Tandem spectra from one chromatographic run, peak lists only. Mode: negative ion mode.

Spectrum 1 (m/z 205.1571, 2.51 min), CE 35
131.0437 14
189.1262 8
205.1574 999

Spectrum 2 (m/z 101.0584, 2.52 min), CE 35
56.9938 187
60.9910 70
101.0585 999

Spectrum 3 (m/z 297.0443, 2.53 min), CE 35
74.9885 35
149.0070 999
150.0065 64
223.0251 57
264.9820 568
265.9824 70
281.0133 278
282.0135 59
282.9927 77
297.0444 982

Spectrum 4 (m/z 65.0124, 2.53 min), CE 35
63.9905 13
64.0046 13
65.0124 999

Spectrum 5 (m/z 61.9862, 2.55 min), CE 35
56.7338 16
61.9863 999

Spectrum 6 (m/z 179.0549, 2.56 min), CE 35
60.0345 563
61.0185 270
73.0376 21
74.0217 67
89.0221 24
90.0448 627
91.0482 999
100.0008 66
116.0514 65
117.0274 224
117.0549 53
118.0113 219
134.0619 278
135.0378 20
135.0655 115
161.0437 86
179.0548 419

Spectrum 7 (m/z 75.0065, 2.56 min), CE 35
59.6702 82
59.9653 999
75.0066 944

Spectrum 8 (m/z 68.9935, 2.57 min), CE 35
50.0017 7
68.9936 999

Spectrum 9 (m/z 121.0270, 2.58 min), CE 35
93.0323 999
94.0356 52
121.0271 403

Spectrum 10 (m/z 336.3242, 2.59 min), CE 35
58.0278 91
128.0331 7
146.0436 33
336.3245 999

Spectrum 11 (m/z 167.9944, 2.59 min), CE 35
68.9936 999
69.9969 31

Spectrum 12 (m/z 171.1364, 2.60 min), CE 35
78.9568 280
96.9576 24
96.9673 26
127.0491 6
127.0739 72
128.0329 36
171.1365 999

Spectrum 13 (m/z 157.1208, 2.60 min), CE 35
70.0275 19
90.9689 26
97.0637 9
113.0581 15
113.9994 30
157.1209 999

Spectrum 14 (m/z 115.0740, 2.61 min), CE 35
59.0117 19
71.0117 130
71.0479 9
72.0432 32
83.0116 261
98.0223 33
115.0740 999

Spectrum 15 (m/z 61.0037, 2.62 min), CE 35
60.9911 999

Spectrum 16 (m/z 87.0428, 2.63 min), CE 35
71.8978 8
87.0428 999

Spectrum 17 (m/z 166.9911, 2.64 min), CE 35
68.9936 999
166.9911 55

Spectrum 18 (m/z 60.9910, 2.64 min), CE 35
60.9911 999

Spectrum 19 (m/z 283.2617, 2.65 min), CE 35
283.1972 7
283.2618 999

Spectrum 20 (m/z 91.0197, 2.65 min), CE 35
59.9652 58
74.9886 999
75.9601 52
75.9882 36
91.0198 259

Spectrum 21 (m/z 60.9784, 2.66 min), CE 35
60.9911 999

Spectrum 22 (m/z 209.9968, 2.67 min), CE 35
68.9936 599
70.8967 206
104.9934 369
125.8732 262
142.9907 269
166.0516 999
166.9917 527
170.9848 288

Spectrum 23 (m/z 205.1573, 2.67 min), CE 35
205.1573 999
205.1980 9

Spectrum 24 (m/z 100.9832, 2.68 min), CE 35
56.9938 999
60.9911 271

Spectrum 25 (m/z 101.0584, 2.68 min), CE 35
56.9938 181
60.9911 66
101.0585 999

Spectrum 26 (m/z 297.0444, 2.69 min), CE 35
74.9884 36
149.0071 866
150.0066 66
223.0259 40
264.9820 421
265.9827 85
281.0134 299
282.0143 57
282.9923 77
297.0446 999

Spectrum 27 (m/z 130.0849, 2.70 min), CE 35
88.0379 6
130.0849 999

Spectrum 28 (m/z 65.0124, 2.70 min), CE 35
63.9905 13
64.0046 13
65.0124 999

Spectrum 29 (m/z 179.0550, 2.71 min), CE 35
60.0345 590
61.0185 252
73.0182 41
74.0217 49
85.0273 40
89.0221 50
90.0448 645
91.0481 999
100.0009 59
116.0517 53
117.0274 212
117.0546 53
118.0113 226
134.0620 285
135.0653 138
161.0436 119
179.0548 400

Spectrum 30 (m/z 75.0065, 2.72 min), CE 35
58.8916 86
59.9653 162
62.6351 80
65.9229 93
75.0064 999

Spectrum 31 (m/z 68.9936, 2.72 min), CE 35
68.0118 9
68.9936 999

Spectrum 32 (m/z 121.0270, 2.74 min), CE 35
93.0323 999
94.0356 65
121.0271 471

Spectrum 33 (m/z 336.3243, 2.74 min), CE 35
58.0278 88
68.9934 7
102.0536 7
128.0329 12
146.0434 43
336.3245 999

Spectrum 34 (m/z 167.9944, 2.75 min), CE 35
68.9936 999
69.9969 30

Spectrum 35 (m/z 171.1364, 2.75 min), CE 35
78.9568 92
96.9576 16
103.0478 6
127.0741 51
128.0328 5
171.1365 999

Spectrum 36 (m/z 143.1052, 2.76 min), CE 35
79.9550 64
82.0279 19
92.0102 6
99.0420 6
99.9233 49
100.0019 7
100.0201 9
100.9234 25
102.0537 9
126.0170 9
143.1053 999

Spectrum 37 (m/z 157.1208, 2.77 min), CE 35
56.9016 12
70.9221 11
73.0634 14
113.9993 26
145.8953 15
157.1209 999

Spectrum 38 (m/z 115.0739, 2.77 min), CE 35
59.0118 26
69.9588 12
71.0117 81
78.0001 12
83.0116 242
89.8887 10
98.0227 13
115.0740 999

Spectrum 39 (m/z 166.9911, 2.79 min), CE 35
68.9936 999
166.9913 64

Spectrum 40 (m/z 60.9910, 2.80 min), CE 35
60.9911 999

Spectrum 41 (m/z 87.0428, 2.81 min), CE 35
78.0905 7
87.0429 999

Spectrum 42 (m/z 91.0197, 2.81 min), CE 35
59.9653 54
74.9886 999
75.9600 38
75.9881 44
91.0197 241

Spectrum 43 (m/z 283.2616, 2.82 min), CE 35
283.2618 999

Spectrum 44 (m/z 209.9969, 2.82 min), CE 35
68.9937 999
104.9931 159
126.9149 100
130.0480 118
166.0518 605
170.9850 194

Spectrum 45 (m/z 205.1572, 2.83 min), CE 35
205.1179 6
205.1573 999

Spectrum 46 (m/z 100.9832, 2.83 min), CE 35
56.9938 999
60.9910 421
61.9863 39

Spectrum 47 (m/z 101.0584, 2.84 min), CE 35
56.9938 217
60.9911 82
61.9862 16
101.0585 999

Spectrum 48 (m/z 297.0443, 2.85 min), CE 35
74.9884 48
92.9990 28
149.0070 999
150.0069 76
223.0259 42
264.9820 622
265.9814 88
281.0130 240
282.0131 54
282.9926 87
297.0443 672

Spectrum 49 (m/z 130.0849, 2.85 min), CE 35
59.0116 6
84.0791 5
85.0636 6
87.0431 6
88.0381 7
130.0849 999

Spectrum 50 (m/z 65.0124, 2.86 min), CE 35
63.9905 11
64.0045 14
65.0124 999

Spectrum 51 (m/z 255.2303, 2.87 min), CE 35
255.2305 999
255.2866 9

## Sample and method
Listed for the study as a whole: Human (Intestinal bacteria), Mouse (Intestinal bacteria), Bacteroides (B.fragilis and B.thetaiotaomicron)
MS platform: Thermo Q-Exactive HF
Material: microbial cells
Time: 24 h
Treatment: 13C-labelled inulin tracer
Method: HILIC-HRMS
Title: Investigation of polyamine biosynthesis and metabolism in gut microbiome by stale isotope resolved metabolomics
